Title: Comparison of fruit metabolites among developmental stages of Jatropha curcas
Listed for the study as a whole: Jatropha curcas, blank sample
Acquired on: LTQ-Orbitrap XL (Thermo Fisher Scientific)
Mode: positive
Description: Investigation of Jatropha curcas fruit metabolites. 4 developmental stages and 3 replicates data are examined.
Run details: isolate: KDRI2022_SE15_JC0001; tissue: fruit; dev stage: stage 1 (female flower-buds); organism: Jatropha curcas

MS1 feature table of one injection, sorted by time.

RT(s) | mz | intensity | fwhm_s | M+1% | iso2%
2089 | 230.248 | 2.9e5 | 13 | 16 | -
2089 | 541.615 | 9.8e4 | 137 | - | -
2091 | 349.198 | 1.1e5 | 9 | 16 | -
2092 | 304.248 | 1.2e5 | 18 | 16 | -
2094 | 251.200 | 4.5e5 | 18 | 17 | -
2094 | 269.211 | 3.8e5 | 18 | 17 | -
2094 | 431.219 | 1.1e5 | 13 | 23 | -
2103 | 291.195 | 4.2e5 | 18 | 18 | -
2103 | 199.133 | 2.9e5 | 13 | 11 | -
2103 | 331.188 | 9.9e4 | 13 | 16 | -
2105 | 228.268 | 2.3e5 | 16 | 14 | -
2107 | 309.206 | 2.4e5 | 15 | 24 | -
2111 | 487.341 | 4.7e5 | 11 | 34 | 6
2111 | 223.063 | 1.7e5 | 13 | - | -
2111 | 469.331 | 1.6e5 | 11 | 24 | -
2111 | 505.352 | 1.5e5 | 13 | 38 | -
2111 | 342.227 | 9.9e4 | 11 | 16 | -
2112 | 1123.677 | 5.5e5 | 326 | 65 | 25
2112 | 167.078 | 1.4e5 | 15 | 22 | -
2112 | 325.201 | 1.3e5 | 13 | 16 | -
2112 | 347.183 | 9.7e4 | 11 | 19 | -
2114 | 232.122 | 1.4e5 | 11 | 33 | -
2114 | 149.132 | 1.1e5 | 11 | - | -
2114 | 308.094 | 1.0e5 | 11 | - | -
2114 | 146.565 | 9.3e4 | 13 | - | -
2116 | 967.599 | 1.2e5 | 11 | 53 | 17
2116 | 235.130 | 8.3e4 | 11 | - | -
2122 | 509.287 | 2.0e5 | 30 | 23 | -
2127 | 395.242 | 8.7e4 | 19 | 28 | -
2135 | 250.177 | 8.2e4 | 21 | 18 | -
2137 | 551.351 | 1.1e5 | 53 | - | -
2139 | 540.612 | 7.7e5 | 338 | - | -
2141 | 325.201 | 1.4e5 | 14 | 17 | -
2141 | 347.182 | 1.1e5 | 14 | 18 | -
2141 | 342.227 | 1.1e5 | 15 | 25 | -
2141 | 345.227 | 8.6e4 | 14 | 18 | -
2144 | 318.300 | 8.3e4 | 14 | 17 | -
2156 | 1021.645 | 1.2e5 | 21 | 62 | 21
2158 | 483.310 | 1.2e5 | 11 | 28 | -
2158 | 501.320 | 8.7e4 | 9 | 31 | -
2160 | 1139.651 | 1.4e5 | 371 | 66 | -
2161 | 405.263 | 4.5e5 | 11 | 24 | -
2167 | 173.154 | 2.5e5 | 7 | 15 | -
2171 | 294.264 | 4.6e5 | 22 | 19 | -
2172 | 491.373 | 5.6e5 | 12 | 33 | 7
2172 | 280.248 | 4.8e5 | 20 | 16 | -
2172 | 287.162 | 4.2e5 | 20 | 13 | 7
2172 | 419.331 | 3.3e5 | 12 | 35 | -
2172 | 925.616 | 2.5e5 | 16 | 58 | 16
2172 | 326.703 | 1.5e5 | 14 | 38 | -
2172 | 739.572 | 8.8e4 | 12 | 47 | -
2174 | 533.420 | 4.7e5 | 12 | 34 | 8
2174 | 425.341 | 1.8e5 | 12 | 31 | -
2174 | 514.389 | 1.3e5 | 12 | 34 | -
2174 | 1055.598 | 1.1e5 | 14 | 125 | -
2174 | 115.112 | 9.1e4 | 18 | - | -
2174 | 249.210 | 8.6e4 | 16 | - | -
2178 | 801.587 | 4.1e5 | 9 | 48 | 13
2178 | 353.232 | 2.6e5 | 19 | 24 | -
2178 | 799.572 | 1.2e5 | 13 | 53 | -
2180 | 293.211 | 8.0e5 | 11 | 21 | 2
2180 | 877.546 | 2.9e5 | 10 | 57 | 18
2180 | 333.203 | 2.4e5 | 11 | 18 | -
2180 | 349.177 | 1.5e5 | 9 | - | -
2180 | 719.376 | 1.2e5 | 10 | 39 | -
2180 | 342.264 | 9.1e4 | 13 | - | -
2182 | 275.200 | 4.8e5 | 13 | 17 | -
2182 | 1167.740 | 4.1e5 | 10 | 65 | 25
2182 | 714.421 | 1.1e5 | 10 | 48 | -
2184 | 425.136 | 3.3e5 | 18 | 26 | -
2184 | 790.380 | 3.1e5 | 10 | 47 | 16
2184 | 811.309 | 2.7e5 | 14 | 52 | 12
2184 | 409.162 | 1.8e5 | 16 | 24 | -
2184 | 488.264 | 1.3e5 | 10 | 30 | -
2184 | 165.076 | 8.2e4 | 12 | - | -
2184 | 474.248 | 8.1e4 | 12 | - | -
2184 | 285.133 | 8.1e4 | 10 | - | -
2186 | 699.356 | 6.4e5 | 12 | 32 | 9
2186 | 515.321 | 6.1e5 | 12 | 27 | -
2186 | 418.222 | 4.0e5 | 16 | 23 | -
2186 | 432.238 | 3.0e5 | 14 | 27 | -
2186 | 358.164 | 2.9e5 | 12 | 31 | -
2186 | 715.330 | 2.5e5 | 14 | 33 | 4
2186 | 335.258 | 1.9e5 | 12 | 19 | -
2186 | 1370.769 | 1.6e5 | 8 | 83 | 32
2186 | 762.211 | 1.5e5 | 18 | 45 | 102
2186 | 366.150 | 1.5e5 | 12 | 45 | -
2186 | 1148.598 | 1.1e5 | 12 | 106 | -
2186 | 995.454 | 1.0e5 | 14 | 65 | 25
2186 | 1080.574 | 9.2e4 | 10 | 65 | -
2188 | 291.195 | 4.6e5 | 14 | 18 | -
2188 | 369.263 | 2.4e5 | 12 | 20 | -
2188 | 350.175 | 8.9e4 | 14 | 57 | -
2190 | 505.279 | 4.1e5 | 17 | 31 | 4
2195 | 325.201 | 1.4e5 | 13 | 18 | -
2195 | 363.157 | 9.1e4 | 11 | - | -
2197 | 347.183 | 2.1e5 | 11 | 17 | -
2197 | 342.227 | 1.7e5 | 13 | 20 | -
2201 | 540.946 | 6.6e5 | 378 | - | -
2201 | 269.175 | 1.2e5 | 12 | - | -
2201 | 307.190 | 1.2e5 | 16 | 29 | -
2201 | 289.180 | 1.1e5 | 14 | 17 | -
2201 | 404.300 | 8.8e4 | 10 | 32 | -
2201 | 324.217 | 8.4e4 | 12 | 22 | -
2202 | 541.281 | 3.2e5 | 30 | - | -
2202 | 329.172 | 1.8e5 | 10 | 13 | -
2204 | 409.256 | 1.3e5 | 12 | 27 | -
2204 | 158.154 | 1.2e5 | 13 | - | -
2206 | 253.072 | 1.9e5 | 10 | 18 | -
2208 | 253.090 | 6.8e5 | 11 | 12 | -
2208 | 253.092 | 5.1e5 | 13 | 5 | -
2208 | 253.081 | 5.1e5 | 11 | 17 | -
2208 | 253.105 | 1.1e5 | 10 | - | -
2208 | 253.064 | 9.4e4 | 11 | - | -
2208 | 254.094 | 8.4e4 | 13 | - | -
2209 | 505.164 | 8.4e5 | 10 | 32 | 6
2211 | 253.097 | 1.9e5 | 14 | 16 | -
2211 | 253.095 | 1.7e5 | 13 | 16 | -
2211 | 253.073 | 1.7e5 | 11 | 17 | -
2211 | 253.100 | 1.4e5 | 11 | 21 | -
2212 | 253.079 | 5.1e5 | 14 | - | -
2215 | 433.235 | 1.8e5 | 18 | 26 | -
2215 | 411.716 | 1.4e5 | 23 | 20 | -
2217 | 805.458 | 7.4e5 | 23 | - | -
2217 | 395.239 | 3.4e5 | 23 | 36 | -
2217 | 396.234 | 8.6e4 | 21 | 44 | -
2218 | 767.470 | 5.0e5 | 17 | 45 | 11
2218 | 767.540 | 3.9e5 | 15 | 73 | 23
2218 | 786.476 | 3.9e5 | 18 | 90 | -
2218 | 785.533 | 3.5e5 | 18 | - | -
2218 | 794.462 | 2.3e5 | 17 | 48 | -
2218 | 1193.663 | 1.6e5 | 20 | - | -
2218 | 768.459 | 9.3e4 | 11 | 30 | -
2220 | 767.433 | 3.3e5 | 15 | 34 | -
2220 | 768.531 | 2.8e5 | 15 | 28 | -
2220 | 767.579 | 1.9e5 | 15 | 51 | -
2220 | 767.416 | 1.5e5 | 12 | 64 | -
2220 | 767.599 | 1.5e5 | 17 | 32 | -
2220 | 1375.776 | 1.4e5 | 18 | - | -
2220 | 1169.724 | 1.3e5 | 17 | 161 | -
2220 | 767.369 | 9.5e4 | 14 | 72 | -
2221 | 806.462 | 2.7e5 | 25 | - | -
2221 | 812.560 | 2.5e5 | 17 | 45 | 10
2221 | 170.445 | 1.6e5 | 9 | - | -
2221 | 170.557 | 1.5e5 | 9 | - | -
2221 | 1177.711 | 1.1e5 | 15 | 145 | -
2221 | 1150.751 | 9.6e4 | 12 | 165 | -
2221 | 854.571 | 8.2e4 | 12 | 54 | -
2223 | 784.529 | 8.5e5 | 18 | - | -
2223 | 767.462 | 5.3e5 | 11 | 43 | 11
2223 | 798.545 | 3.3e5 | 17 | 40 | -
2223 | 868.587 | 1.1e5 | 12 | 49 | -
2223 | 767.611 | 1.0e5 | 14 | 52 | -
2223 | 767.377 | 9.9e4 | 15 | 34 | -
2223 | 767.588 | 9.2e4 | 11 | 73 | -
2223 | 767.407 | 9.2e4 | 15 | 71 | -
2224 | 767.449 | 2.1e5 | 12 | 45 | -
2224 | 767.398 | 1.4e5 | 15 | 39 | -
2224 | 1376.780 | 1.1e5 | 18 | - | -
2226 | 790.488 | 7.3e5 | 26 | 26 | -
2226 | 1194.165 | 2.2e5 | 20 | 74 | -
2226 | 794.964 | 2.2e5 | 18 | - | -
2226 | 749.488 | 1.7e5 | 15 | 34 | 21
2226 | 778.487 | 1.6e5 | 20 | 112 | -
2226 | 384.255 | 1.3e5 | 21 | - | -
2226 | 1001.676 | 9.4e4 | 18 | - | -
2227 | 403.228 | 6.8e5 | 23 | 37 | -
2227 | 411.214 | 3.4e5 | 23 | 14 | 6
2227 | 787.479 | 1.6e5 | 18 | - | -
2227 | 1201.746 | 8.3e4 | 21 | 60 | -
2229 | 353.268 | 3.7e5 | 9 | 20 | -
2229 | 677.374 | 3.5e5 | 9 | 34 | 7
2229 | 515.321 | 2.8e5 | 9 | 35 | -
2229 | 473.362 | 1.0e5 | 11 | 32 | -
2229 | 659.363 | 9.0e4 | 9 | 48 | -
2230 | 694.400 | 5.1e5 | 11 | 41 | 8
2230 | 699.356 | 9.1e4 | 11 | 48 | -
2237 | 333.203 | 6.5e5 | 19 | 20 | -
2237 | 349.177 | 2.0e5 | 19 | 19 | 8
2237 | 307.190 | 9.8e4 | 11 | 23 | -
2237 | 257.190 | 8.9e4 | 11 | 17 | -
2239 | 643.417 | 1.6e5 | 18 | 43 | 9
2241 | 783.394 | 4.2e5 | 19 | 48 | 13
2241 | 241.180 | 3.5e5 | 12 | 13 | -
2241 | 259.190 | 2.0e5 | 12 | 16 | -
2241 | 104.107 | 1.1e5 | 24 | - | -
2243 | 271.188 | 2.3e5 | 117 | 15 | -
2243 | 265.179 | 2.2e5 | 11 | 17 | -
2246 | 745.464 | 1.1e5 | 10 | 38 | -
2246 | 250.209 | 1.0e5 | 47 | - | -
2246 | 235.185 | 9.3e4 | 21 | - | -
2248 | 266.232 | 1.8e5 | 71 | 15 | -
2248 | 195.601 | 8.7e4 | 10 | - | -
2248 | 272.258 | 8.2e4 | 14 | 17 | -
2259 | 417.240 | 3.7e5 | 48 | 20 | -
2259 | 452.277 | 1.7e5 | 55 | 29 | -
2261 | 313.237 | 2.0e5 | 20 | 17 | -
2263 | 325.201 | 3.5e5 | 11 | 20 | -
2263 | 879.546 | 9.0e4 | 13 | 52 | 22
2264 | 496.339 | 3.4e5 | 37 | 29 | 4
